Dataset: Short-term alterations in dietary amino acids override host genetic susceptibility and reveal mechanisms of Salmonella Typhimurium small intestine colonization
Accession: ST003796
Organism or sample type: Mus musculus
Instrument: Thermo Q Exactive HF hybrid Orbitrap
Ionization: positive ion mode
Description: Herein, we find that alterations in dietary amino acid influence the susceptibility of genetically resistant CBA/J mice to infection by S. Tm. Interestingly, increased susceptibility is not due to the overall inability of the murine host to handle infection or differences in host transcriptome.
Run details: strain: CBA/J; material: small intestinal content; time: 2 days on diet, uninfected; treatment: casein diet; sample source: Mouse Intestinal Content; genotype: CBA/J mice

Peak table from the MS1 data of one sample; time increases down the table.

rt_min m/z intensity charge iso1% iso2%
6.20 771.920 5.4e5 - - -
6.20 380.991 4.3e5 - - -
6.21 431.984 1.9e6 1 11 -
6.21 499.971 1.6e6 - - -
6.21 567.959 1.1e6 - - -
6.21 635.946 9.4e5 1 13 -
6.21 245.016 8.3e5 - - -
6.21 703.933 6.9e5 1 17 -
6.21 241.155 5.5e5 - - -
6.21 365.067 5.4e5 - - -
6.21 313.003 4.7e5 1 8 -
6.21 839.908 4.0e5 - - -
6.21 363.996 1.9e6 1 9 -
6.21 228.956 6.1e5 - - -
6.22 351.264 6.0e5 1 23 -
6.22 634.875 3.3e6 1 12 4
6.22 702.863 3.0e6 1 13 5
6.22 70.065 2.6e6 - - -
6.22 118.086 1.8e6 - - -
6.22 974.812 7.4e5 - - -
6.22 736.856 5.4e5 - - -
6.23 770.850 2.2e6 1 14 -
6.23 838.837 1.6e6 1 17 6
6.23 906.825 1.1e6 1 17 -
6.23 804.844 4.9e5 1 15 -
6.23 1042.800 4.1e5 - - -
6.24 567.892 4.9e5 1 32 -
6.25 117.074 2.6e6 - - -
6.26 148.004 3.1e6 - - -
6.26 305.960 3.8e6 1 4 5
6.26 441.935 1.5e6 - - -
6.26 577.910 7.9e5 1 12 -
6.27 373.948 1.8e6 1 7 4
6.27 509.923 1.1e6 1 8 -
6.27 645.897 6.8e5 - - -
6.27 713.885 5.0e5 - - -
6.27 661.256 4.4e5 - - -
6.27 237.973 2.3e6 1 3 -
6.28 148.004 3.5e6 1 3 5
6.28 118.086 1.7e6 - - -
6.29 639.274 1.2e6 1 27 6
6.29 781.872 4.9e5 1 13 -
6.31 74.096 3.1e6 - - -
6.31 617.292 2.9e6 1 34 7
6.32 879.931 4.4e5 1 21 -
6.32 118.086 1.7e6 - - -
6.33 219.134 5.3e5 1 11 -
6.33 868.438 7.5e5 2 95 -
6.33 879.429 4.2e5 1 49 -
6.34 857.447 1.2e6 2 99 -
6.35 118.086 1.7e6 - - -
6.37 695.378 1.5e6 1 36 6
6.37 162.113 6.8e5 - - -
6.39 203.053 8.5e5 - - -
6.39 74.096 3.1e6 - - -
6.41 116.071 3.2e6 - - -
6.41 259.093 1.5e6 - - -
6.43 171.169 2.6e6 - - -
6.45 367.143 8.2e5 1 15 -
6.45 294.142 7.3e5 1 12 -
6.45 303.056 5.1e5 1 14 -
6.45 401.287 5.0e5 1 24 -
6.45 281.074 2.6e6 - - -
6.45 282.142 1.8e6 1 13 -
6.45 555.254 6.3e5 1 28 -
6.45 302.111 1.3e6 1 14 -
6.45 280.129 6.4e5 - - -
6.46 260.161 1.2e6 1 11 -
6.46 417.245 4.4e5 1 18 -
6.46 312.153 2.8e6 - - -
6.46 118.086 1.8e6 - - -
6.46 277.089 9.3e5 - - -
6.46 272.160 5.6e5 1 17 -
6.46 338.168 4.0e5 - - -
6.47 316.187 7.9e5 1 18 -
6.48 281.074 3.6e6 1 11 2
6.48 290.171 1.2e6 1 13 -
6.48 233.150 9.6e5 1 12 -
6.48 517.178 9.6e5 1 18 -
6.48 283.126 6.3e5 1 13 -
6.48 243.134 5.0e5 - - -
6.48 570.325 8.6e5 1 25 5
6.48 545.254 6.3e5 1 30 8
6.48 468.243 4.1e5 1 23 -
6.49 383.116 2.4e6 - - -
6.49 339.164 1.2e6 - - -
6.49 261.145 1.1e6 1 13 -
6.49 559.249 5.8e5 1 24 -
6.49 353.179 5.3e5 1 16 -
6.49 592.307 1.4e6 1 27 -
6.49 384.114 8.4e5 - - -
6.49 331.197 5.5e5 1 16 -
6.49 413.124 4.9e5 1 19 -
6.50 213.123 3.0e6 - - -
6.50 383.190 5.1e5 - - -
6.50 295.129 1.4e6 1 16 -
6.51 317.111 4.6e5 - - -
6.51 233.063 7.4e5 - - -
6.52 246.145 2.1e6 1 11 -
6.52 284.101 4.3e5 - - -
6.52 154.162 4.3e5 - - -
6.53 365.180 4.9e5 - - -
6.54 523.285 4.1e5 - - -
6.55 74.096 3.4e6 - - -
6.55 326.169 1.1e6 1 15 -
6.55 304.187 6.4e5 1 15 -
6.55 486.199 6.1e5 - - -
6.56 464.217 4.9e5 1 17 -
6.57 629.334 8.3e5 1 19 -
6.57 637.866 5.9e5 - - -
6.57 402.235 4.6e5 - - -
6.57 297.145 4.0e5 - - -
6.58 212.105 1.1e6 1 8 -
6.59 628.330 2.9e6 - - -
6.59 650.312 2.3e6 1 31 6
6.59 638.368 5.0e5 2 38 -
6.59 268.137 4.4e5 - - -
6.59 460.277 1.5e6 1 25 -
6.59 424.217 6.9e5 - - -
6.59 452.248 4.2e5 1 22 -
6.60 573.397 6.0e5 1 27 -
6.61 267.134 3.2e6 - - -
6.61 251.106 4.2e5 1 13 -
6.61 494.259 2.3e6 1 23 3
6.61 241.116 1.4e6 1 9 -
6.61 462.232 8.0e5 1 23 -
6.61 648.857 3.9e5 - - -
6.62 359.132 6.1e5 1 18 -
6.62 472.277 1.3e6 1 20 -
6.63 397.169 8.6e5 - - -
6.63 187.079 4.2e5 - - -
6.63 219.134 2.5e6 1 11 -
6.63 253.118 1.1e6 1 15 -
6.64 312.153 1.6e6 - - -
6.64 332.182 7.9e5 1 18 -
6.64 324.153 6.8e5 1 16 -
6.64 477.305 6.2e5 - - -
6.64 634.392 5.4e5 1 32 -
6.64 354.163 4.9e5 - - -
6.64 468.243 4.2e5 - - -
6.64 504.318 4.0e5 - - -
6.64 375.187 9.5e5 1 17 -
6.65 383.116 3.6e6 1 14 4
6.65 204.056 3.1e6 1 3 -
6.65 244.079 8.3e5 1 13 -
6.65 219.027 7.9e5 - - -
6.65 414.045 4.3e5 - - -
6.65 510.304 5.2e5 - - -
6.65 581.291 5.0e5 1 27 -
6.66 302.171 1.3e6 - - -
6.66 346.197 6.2e5 1 18 -
6.66 344.182 1.8e6 1 17 -
6.66 205.057 4.8e5 - - -
6.66 198.097 4.6e5 - - -
6.66 247.129 4.2e5 - - -
6.66 310.176 3.4e6 - - -
6.66 290.171 9.7e5 1 13 -
6.66 373.281 8.4e5 1 20 -
6.66 357.213 4.8e5 1 19 -
6.66 366.165 4.4e5 1 20 -
6.66 489.255 4.2e5 1 25 -
6.66 379.195 4.0e5 1 18 -
6.67 173.092 3.4e6 1 9 -
6.68 74.096 3.6e6 - - -
6.68 340.148 5.1e5 1 17 -
6.69 318.166 7.4e5 1 15 -
6.69 311.179 6.3e5 - - -
6.69 566.291 4.0e5 1 22 -
6.69 624.285 5.6e5 1 25 -
6.70 207.080 8.5e5 - - -
6.70 333.155 5.9e5 1 22 -
6.70 229.062 5.9e5 - - -
6.70 409.206 5.2e5 - - -
6.70 756.398 4.7e5 2 100 -
6.71 197.090 2.3e6 1 8 -
6.71 256.081 9.9e5 1 11 -
6.71 498.340 4.8e5 - - -
6.72 277.089 2.8e6 - - -
6.72 745.407 4.1e5 2 82 -
6.72 334.139 1.4e6 1 18 -
6.72 282.142 7.8e5 1 11 -
6.73 74.096 3.6e6 - - -
6.73 252.078 8.6e5 1 10 -
6.73 189.123 6.6e5 1 10 -
6.73 141.066 5.9e5 - - -
6.73 260.160 4.8e5 - - -
6.73 175.108 2.5e6 1 7 -
6.74 230.096 2.4e6 1 10 5
6.74 551.282 8.5e5 1 30 -
6.75 188.111 2.2e6 1 4 -
6.75 486.365 4.3e5 - - -
6.76 368.073 8.5e5 1 12 -
6.76 362.192 7.8e5 - - -
6.76 298.137 4.1e5 1 20 -
6.77 731.354 8.0e5 1 42 7
6.78 283.126 4.2e5 - - -
6.79 387.296 1.6e6 1 20 3
6.79 474.282 5.6e5 - - -
6.79 435.271 6.9e5 1 27 -
6.80 127.050 7.3e5 1 6 -
